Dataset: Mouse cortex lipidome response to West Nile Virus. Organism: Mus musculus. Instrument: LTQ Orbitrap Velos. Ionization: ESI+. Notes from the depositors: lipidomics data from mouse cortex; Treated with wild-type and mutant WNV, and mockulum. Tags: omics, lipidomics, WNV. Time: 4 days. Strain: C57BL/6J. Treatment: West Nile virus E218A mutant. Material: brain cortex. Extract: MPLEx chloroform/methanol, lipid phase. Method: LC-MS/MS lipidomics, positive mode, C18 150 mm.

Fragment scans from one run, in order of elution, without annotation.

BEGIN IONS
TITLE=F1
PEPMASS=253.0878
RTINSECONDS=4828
235.1911 100
211.0290 73
193.0858 32
217.1712 21
177.0522 17
195.1887 16
179.1939 16
207.1877 14
236.0326 13
165.0200 10
175.1432 8
194.2301 8
232.1630 8
123.1168 7
99.0542 7
181.0641 7
199.1813 6
153.0758 6
126.9155 6
225.2206 5
197.2487 5
121.1622 5
END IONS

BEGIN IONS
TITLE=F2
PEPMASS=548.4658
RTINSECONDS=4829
530.5574 100
531.4518 83
475.4164 53
264.2915 35
539.7957 24
341.2523 21
488.3805 19
306.2215 18
513.4474 17
518.5892 14
490.4450 12
474.7892 11
463.2514 11
305.1225 11
489.3814 10
529.8925 10
512.5523 9
505.4570 9
435.1947 9
504.2919 8
464.1732 7
284.3038 7
END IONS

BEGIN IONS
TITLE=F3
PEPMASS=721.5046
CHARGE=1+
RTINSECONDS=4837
703.5697 100
661.4156 48
580.6910 21
633.7216 20
635.9158 19
573.4628 17
617.3951 17
677.5183 17
589.4448 17
613.1243 16
419.2892 15
591.3258 15
533.5259 15
632.7167 15
364.0840 13
184.0530 13
465.3234 13
594.4411 12
295.2771 12
623.5537 11
516.3913 11
601.5133 11
END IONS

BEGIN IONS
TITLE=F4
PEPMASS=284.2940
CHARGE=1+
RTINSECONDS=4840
266.2057 100
267.3152 42
248.2457 39
249.2658 19
111.1248 5
213.2459 4
247.2848 4
228.2048 4
227.1034 4
185.2392 4
129.0976 4
238.2293 3
200.1136 3
240.1982 3
109.0243 3
225.2347 2
210.0332 2
139.1450 2
143.1527 2
114.1563 2
END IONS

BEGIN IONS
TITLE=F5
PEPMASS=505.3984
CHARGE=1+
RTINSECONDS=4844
487.4438 100
445.3794 36
488.3867 25
447.2025 23
417.3763 14
496.9588 11
415.3954 8
449.3357 7
347.3572 7
470.4206 7
431.3344 7
420.3348 7
315.2680 7
403.3858 7
475.4815 6
460.3871 6
462.0552 6
411.2329 5
345.1338 5
498.1447 4
285.2465 4
211.1127 4
END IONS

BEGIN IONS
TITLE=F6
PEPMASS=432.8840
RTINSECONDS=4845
320.8837 100
322.8536 69
415.3563 11
210.8617 10
318.9927 9
208.9308 8
414.3113 6
321.8933 4
373.2124 4
212.9546 2
416.2982 2
END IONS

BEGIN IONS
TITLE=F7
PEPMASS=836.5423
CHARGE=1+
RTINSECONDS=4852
651.5582 100
552.1934 30
738.5972 17
818.7413 16
749.5464 14
776.8492 12
739.5482 11
809.3239 10
692.9747 10
777.6370 10
751.5897 9
184.0072 8
793.4232 8
341.3363 7
498.3791 6
563.9985 5
646.4821 5
553.4412 5
691.5864 5
747.5643 4
734.9012 4
773.8077 4
END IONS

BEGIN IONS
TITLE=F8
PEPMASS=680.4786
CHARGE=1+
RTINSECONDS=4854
662.3997 100
624.3234 62
663.4078 60
620.3105 44
595.0774 35
622.2714 22
635.7037 15
636.4639 13
564.4306 12
621.4315 11
521.6708 11
606.4949 11
584.5602 11
650.7259 10
545.4003 10
322.3570 9
664.1299 9
296.3392 9
558.4789 9
597.7112 9
518.3857 8
311.2143 8
END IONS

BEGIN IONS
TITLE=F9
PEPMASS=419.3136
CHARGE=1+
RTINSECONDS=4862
275.0802 100
401.3914 57
419.3174 56
127.0502 43
293.2538 27
149.0654 18
361.1159 17
359.1294 15
402.3777 13
211.0609 12
141.0954 7
345.2421 6
255.0215 6
383.2267 6
334.1479 5
373.3138 5
123.0611 5
363.1841 4
265.2658 4
289.0944 4
360.1411 4
197.0215 4
END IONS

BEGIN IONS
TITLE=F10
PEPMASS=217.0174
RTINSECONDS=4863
157.1273 100
173.1467 41
200.0777 39
155.1460 38
175.1188 30
199.0603 27
158.1325 22
175.9604 20
174.1133 10
161.0858 7
171.2041 6
117.0291 6
153.1602 5
188.9892 4
182.1173 4
129.1652 4
181.0743 2
END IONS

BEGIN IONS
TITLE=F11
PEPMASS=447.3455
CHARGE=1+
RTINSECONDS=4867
289.0751 100
141.0207 63
447.3436 53
307.1833 22
429.3959 13
430.2762 9
99.1222 7
389.2044 6
85.1114 5
431.1111 5
387.4582 4
148.9886 4
287.9517 3
359.3428 3
167.1150 3
388.3257 2
305.2848 2
END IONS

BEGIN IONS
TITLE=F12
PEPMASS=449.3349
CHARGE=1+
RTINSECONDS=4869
149.0228 100
325.8677 67
344.0188 64
272.7237 61
92.0041 60
201.7974 56
131.1446 50
END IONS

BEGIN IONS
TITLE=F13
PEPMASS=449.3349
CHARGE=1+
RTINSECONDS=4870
431.3917 100
432.3341 36
389.3381 33
290.1348 23
361.2454 20
291.0998 19
391.3535 17
364.1600 16
141.1125 15
347.0719 15
289.2051 15
413.3978 15
335.2903 13
142.1134 12
407.2437 11
405.4091 11
433.1951 10
305.2745 10
392.3473 9
307.2304 9
323.3535 9
404.6716 8
END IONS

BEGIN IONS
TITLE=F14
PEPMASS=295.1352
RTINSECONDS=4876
277.1815 100
278.2250 20
235.1327 19
237.1113 17
259.3041 16
179.1398 15
122.9880 10
267.1618 8
209.1720 8
253.2161 7
207.0372 7
158.9674 7
223.1248 7
139.0381 6
263.2867 6
239.1312 5
231.1916 5
225.0909 5
165.1363 4
209.9942 4
195.1495 4
191.1263 4
END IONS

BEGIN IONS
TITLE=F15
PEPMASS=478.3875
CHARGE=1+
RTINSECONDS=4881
460.2334 100
461.2936 54
418.3999 34
393.1968 26
419.4139 25
421.4038 17
450.3654 17
405.3252 16
271.1717 14
337.3656 13
433.2840 12
360.3206 11
336.3047 11
384.3136 11
448.5084 11
372.2291 10
420.4210 10
406.3226 10
397.4232 10
165.0020 10
290.1354 10
141.1129 9
END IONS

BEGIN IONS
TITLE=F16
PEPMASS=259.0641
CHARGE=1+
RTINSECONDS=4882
241.0956 100
217.0883 69
199.1672 69
213.1351 54
175.1994 40
156.8790 27
230.1848 26
177.1586 25
231.2476 21
101.1183 20
201.1805 17
171.2225 15
149.1237 14
138.1125 12
117.0270 11
165.0823 11
147.0994 11
224.1393 10
189.1830 10
242.0847 9
223.2660 9
124.9482 8
END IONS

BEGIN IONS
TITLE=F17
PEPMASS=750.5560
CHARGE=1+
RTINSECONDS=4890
390.2831 100
609.6485 85
732.8038 53
707.6071 49
731.9648 36
665.3959 32
366.3065 30
364.2201 27
689.6506 22
387.3808 21
693.0261 20
365.2974 19
652.5887 19
692.2607 19
690.6412 17
386.3932 17
361.3694 17
705.5100 14
385.3029 12
733.6001 11
706.5082 11
518.3862 10
END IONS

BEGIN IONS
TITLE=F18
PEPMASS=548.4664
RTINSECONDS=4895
530.4762 100
531.3225 46
475.3818 42
264.2004 40
540.0074 37
488.3989 30
306.0377 17
463.3271 13
489.5605 13
490.3369 12
341.3337 11
282.2479 10
532.1516 10
435.0880 9
305.1789 9
464.0469 9
461.3246 8
467.0185 7
505.3797 7
418.3721 7
466.0685 6
491.2558 6
END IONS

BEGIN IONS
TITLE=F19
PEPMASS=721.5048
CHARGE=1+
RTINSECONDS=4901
703.6675 100
702.9397 70
595.2942 52
704.5151 52
636.0659 32
661.4254 31
184.0356 29
465.4293 29
685.5278 28
580.5801 28
623.6227 27
659.4473 25
712.2448 24
533.5049 23
663.3292 22
633.3499 22
535.2885 21
708.2183 21
662.7039 21
529.5826 21
577.2050 19
537.4348 19
END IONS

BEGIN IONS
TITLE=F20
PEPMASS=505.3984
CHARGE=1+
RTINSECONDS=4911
487.3672 100
445.2754 33
447.3161 19
488.2286 18
420.1019 16
461.1185 10
463.2512 9
393.2179 8
478.3320 8
293.0412 7
417.1837 7
323.1915 7
460.3413 7
285.1209 7
431.3296 7
496.8002 6
309.1885 6
345.2066 6
269.1268 6
403.2014 6
307.0883 5
371.3396 5
END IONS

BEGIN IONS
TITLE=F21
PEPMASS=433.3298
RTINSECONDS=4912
320.8540 100
322.8700 72
208.9182 12
318.9540 11
210.9628 11
321.8205 6
275.2297 5
141.1501 4
373.3246 4
415.2856 3
416.4394 3
268.9443 3
345.0793 2
397.0580 2
END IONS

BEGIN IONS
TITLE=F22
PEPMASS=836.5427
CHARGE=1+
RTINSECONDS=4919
651.5659 100
777.7605 16
749.6481 15
552.3610 15
695.6764 13
508.2981 9
184.0439 8
487.3746 5
776.6096 5
712.8971 5
373.2430 4
738.7024 4
748.6500 4
793.6427 3
819.7628 3
691.5573 3
818.8204 3
751.3373 3
680.5326 3
653.8591 3
530.4409 3
715.6982 2
END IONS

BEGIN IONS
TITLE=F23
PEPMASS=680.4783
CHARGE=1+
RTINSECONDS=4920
662.4777 100
624.5242 67
595.6920 37
620.4290 33
506.2218 33
337.2175 25
592.5224 25
492.3298 18
671.3549 18
595.0197 16
530.5347 15
257.1148 15
663.7281 15
416.3124 14
548.5782 14
534.3746 14
650.3915 13
606.4618 13
480.4269 13
622.2892 13
520.1219 12
344.1048 12
END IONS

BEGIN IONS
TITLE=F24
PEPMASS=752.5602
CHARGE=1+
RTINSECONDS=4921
392.2867 100
364.2459 39
709.5996 28
389.3136 26
734.7118 21
361.3187 19
667.2612 17
693.8848 17
611.6813 14
692.5742 13
735.5450 11
654.6982 8
390.2520 7
707.5936 5
708.6498 4
734.0417 4
694.6373 4
557.8517 4
464.0900 4
619.5666 4
664.3873 3
414.3407 3
END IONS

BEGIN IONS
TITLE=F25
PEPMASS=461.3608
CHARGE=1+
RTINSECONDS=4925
443.3904 100
401.2408 49
444.3476 41
289.1340 36
373.3201 28
303.2198 22
155.1116 21
321.2628 19
387.2144 19
379.0958 18
376.0656 17
255.0806 17
403.1623 17
307.2325 16
411.3093 15
374.2754 15
425.5064 14
269.1910 13
329.0193 12
313.3729 11
343.2014 11
361.1186 10
END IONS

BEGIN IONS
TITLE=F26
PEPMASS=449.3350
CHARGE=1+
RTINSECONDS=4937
431.3813 100
291.2378 28
432.4309 26
290.2642 25
391.1430 24
389.2878 21
289.1993 13
142.1546 12
406.8310 11
287.2343 9
403.4230 9
141.0535 9
277.2973 7
308.2698 7
405.2678 7
395.3559 7
375.4072 6
415.4240 5
263.1326 5
305.2582 5
413.4681 5
323.2677 5
END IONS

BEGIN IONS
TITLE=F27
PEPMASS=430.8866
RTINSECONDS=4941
320.9300 100
318.9144 46
208.9659 10
413.3859 5
311.3278 4
210.9007 3
343.0887 3
412.4181 3
342.0438 2
END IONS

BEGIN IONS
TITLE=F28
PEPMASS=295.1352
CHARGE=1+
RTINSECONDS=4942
277.2381 100
207.1477 17
235.1414 17
249.2215 16
278.2206 14
237.2085 10
259.2200 10
267.2321 9
221.0292 8
137.1591 8
193.2192 8
123.1015 7
253.1380 6
223.1733 6
156.8283 6
239.1944 6
179.1594 4
238.1852 3
177.1561 3
183.1234 3
181.1526 3
87.0813 2
END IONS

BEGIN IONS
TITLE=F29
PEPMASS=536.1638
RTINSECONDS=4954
299.0609 100
281.0504 68
415.0356 56
149.0445 47
476.8690 14
359.0276 14
344.9762 12
167.0549 12
341.0161 11
223.0636 10
221.0833 9
417.8542 6
503.1035 5
239.0945 5
297.0806 3
451.8624 2
225.0412 2
END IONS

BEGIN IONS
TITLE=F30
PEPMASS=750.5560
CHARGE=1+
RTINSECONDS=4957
390.2509 100
609.6077 95
707.7247 86
364.4489 57
732.6466 53
365.3154 52
731.7795 37
665.3931 32
733.6548 32
361.2644 30
690.6217 29
652.7030 26
366.2478 24
651.6132 22
385.2904 20
704.9138 19
689.5216 15
687.1089 15
692.0679 14
387.2850 14
705.5984 13
184.0563 13
END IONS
